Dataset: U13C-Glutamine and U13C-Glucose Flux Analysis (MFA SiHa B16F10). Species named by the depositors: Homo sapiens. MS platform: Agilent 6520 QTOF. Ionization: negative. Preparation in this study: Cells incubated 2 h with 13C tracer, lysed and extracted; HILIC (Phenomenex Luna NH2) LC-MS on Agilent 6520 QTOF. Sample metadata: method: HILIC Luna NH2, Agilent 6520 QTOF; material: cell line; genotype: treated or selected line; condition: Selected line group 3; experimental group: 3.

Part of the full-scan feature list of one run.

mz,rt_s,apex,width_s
254.906,867,1.6e3,63
405.160,869,1.6e3,35
263.009,871,1.3e3,8
201.071,872,1.3e3,41
167.036,873,2.1e3,20
146.042,873,1.7e3,21
483.095,873,1.6e3,19
214.929,873,1.2e3,8
288.915,874,1.7e3,25
356.024,875,2.5e3,24
258.922,875,2.0e3,58
343.094,875,1.5e3,19
461.113,875,1.4e3,18
263.004,875,1.4e3,6
280.039,875,1.3e3,8
178.978,875,1.2e3,23
95.963,876,2.3e3,22
196.929,877,2.1e3,18
146.038,877,1.9e3,6
358.112,877,1.2e3,14
249.036,877,1.1e3,23
169.045,877,1.1e3,22
78.960,878,3.9e3,21
233.049,878,1.6e3,9
521.081,878,1.6e3,16
152.013,878,1.5e3,15
123.995,880,1.7e3,20
208.070,880,1.3e3,40
294.895,881,1.2e3,21
304.116,882,3.5e3,16
247.047,882,2.7e3,70
204.914,883,1.8e3,38
214.924,886,1.2e3,15
433.292,887,1.5e3,85
253.020,888,1.8e3,34
283.264,888,1.5e3,82
249.040,888,1.4e3,13
196.992,888,1.3e3,21
449.288,888,1.2e3,40
345.090,888,1.1e3,11
336.898,889,2.3e3,44
176.930,889,1.8e3,33
445.052,889,1.1e3,17
294.890,890,1.7e3,13
288.910,890,1.4e3,7
186.974,890,1.3e3,27
137.937,890,1.1e3,33
204.912,891,2.2e3,8
325.025,891,1.6e3,69
286.912,892,2.5e3,49
195.039,892,1.3e3,9
274.885,892,1.2e3,14
292.892,893,4.4e3,56
214.916,893,1.5e3,12
220.890,893,1.1e3,8
310.901,894,2.3e3,35
234.923,894,2.1e3,27
314.030,894,1.4e3,8
249.045,894,1.2e3,6
473.285,894,1.1e3,25
233.924,895,2.5e3,58
447.274,896,1.3e3,87
208.935,897,2.2e3,33
265.148,897,1.8e3,90
263.006,898,4.1e3,58
511.127,900,1.2e3,20
511.123,901,1.5e3,18
241.058,901,1.3e3,19
431.229,901,1.2e3,21
146.044,902,1.8e3,8
204.911,902,1.1e3,10
442.111,903,3.2e3,15
289.067,903,1.8e3,20
367.018,903,1.3e3,8
352.044,903,1.2e3,36
641.207,904,1.9e3,18
444.019,904,1.3e3,24
255.078,904,1.2e3,19
470.284,904,1.1e3,23
351.044,905,1.7e3,31
658.125,906,3.4e3,19
796.225,906,1.3e3,17
304.056,906,1.3e3,14
216.098,906,1.1e3,22
372.022,907,2.6e3,30
153.067,907,2.4e3,19
145.061,907,2.3e3,26
198.088,907,2.2e3,21
231.044,907,1.1e3,24
337.899,907,1.1e3,60
653.115,908,4.5e3,20
679.105,908,3.9e3,22
238.080,908,1.8e3,25
193.057,908,1.4e3,53
141.066,909,1.9e3,21
184.109,909,1.8e3,24
154.029,909,1.8e3,21
181.060,909,1.7e3,21
312.093,909,1.7e3,24
613.159,909,1.6e3,16
964.204,909,1.3e3,16
160.007,910,4.1e3,26
659.125,910,2.9e3,20
179.045,910,2.2e3,24
689.071,910,2.1e3,20
127.052,910,1.8e3,23
185.057,910,1.7e3,20
210.088,911,3.5e3,24
410.050,911,3.4e3,22
1002.162,911,1.9e3,16
667.190,911,1.7e3,21
262.087,911,1.6e3,23
570.092,911,1.2e3,23
488.027,912,3.1e3,18
199.073,912,1.6e3,20
986.189,912,1.4e3,16
680.107,912,1.3e3,19
695.079,913,4.5e3,24
197.056,913,2.5e3,24
145.093,913,1.7e3,9
192.067,913,1.3e3,8
99.057,913,1.2e3,24
290.067,913,1.1e3,14
155.082,914,2.5e3,26
1041.048,914,1.9e3,6
282.096,914,1.4e3,12
274.091,915,3.9e3,26
146.045,915,2.2e3,21
711.052,915,2.1e3,26
717.061,915,1.3e3,27
368.015,916,2.0e3,36
387.997,918,3.2e3,35
381.988,920,3.0e3,33
192.061,920,1.5e3,11
529.166,920,1.5e3,11
682.116,921,1.5e3,16
432.262,921,1.2e3,109
319.083,922,1.2e3,9
391.006,923,2.7e3,18
243.098,923,2.4e3,18
403.971,924,1.9e3,35
296.047,924,1.3e3,12
325.164,924,1.1e3,12
267.092,925,3.7e3,20
296.051,925,1.3e3,13
193.054,925,1.2e3,6
253.073,925,1.1e3,9
229.085,926,2.6e3,13
604.991,926,2.4e3,12
605.992,926,1.4e3,14
433.291,926,1.3e3,18
375.031,927,4.1e3,16
227.201,927,1.4e3,44
351.097,928,2.3e3,14
259.127,928,2.0e3,13
234.924,928,1.5e3,10
186.974,928,1.3e3,29
242.082,928,1.1e3,19
456.110,928,1.1e3,18
662.152,929,1.7e3,8
122.969,929,1.4e3,29
195.039,929,1.3e3,21
239.060,930,2.8e3,15
204.913,930,1.7e3,26
271.100,930,1.4e3,23
270.931,930,1.3e3,29
293.113,930,1.2e3,19
585.032,931,2.0e3,17
254.960,931,1.7e3,26
208.934,931,1.5e3,20
220.889,931,1.3e3,8
255.232,931,1.3e3,37
253.068,931,1.1e3,7
371.048,932,4.0e3,14
210.916,932,3.9e3,21
373.083,932,3.5e3,15
311.089,932,2.2e3,11
217.088,932,2.1e3,10
310.900,932,2.0e3,35
286.912,932,1.6e3,18
234.919,932,1.6e3,17
157.122,932,1.4e3,37
405.158,932,1.3e3,37
310.095,933,2.5e3,12
999.921,933,2.3e3,34
334.100,933,2.1e3,9
982.999,933,2.1e3,22
356.072,933,1.9e3,8
389.064,933,1.8e3,18
455.113,933,1.7e3,22
150.937,933,1.5e3,87
146.040,933,1.3e3,24
120.037,933,1.2e3,35
691.977,933,1.2e3,4
157.077,934,2.3e3,16
127.048,934,1.1e3,12
450.173,935,2.3e3,14
357.092,935,1.9e3,13
603.046,935,1.6e3,14
685.202,936,1.3e3,13
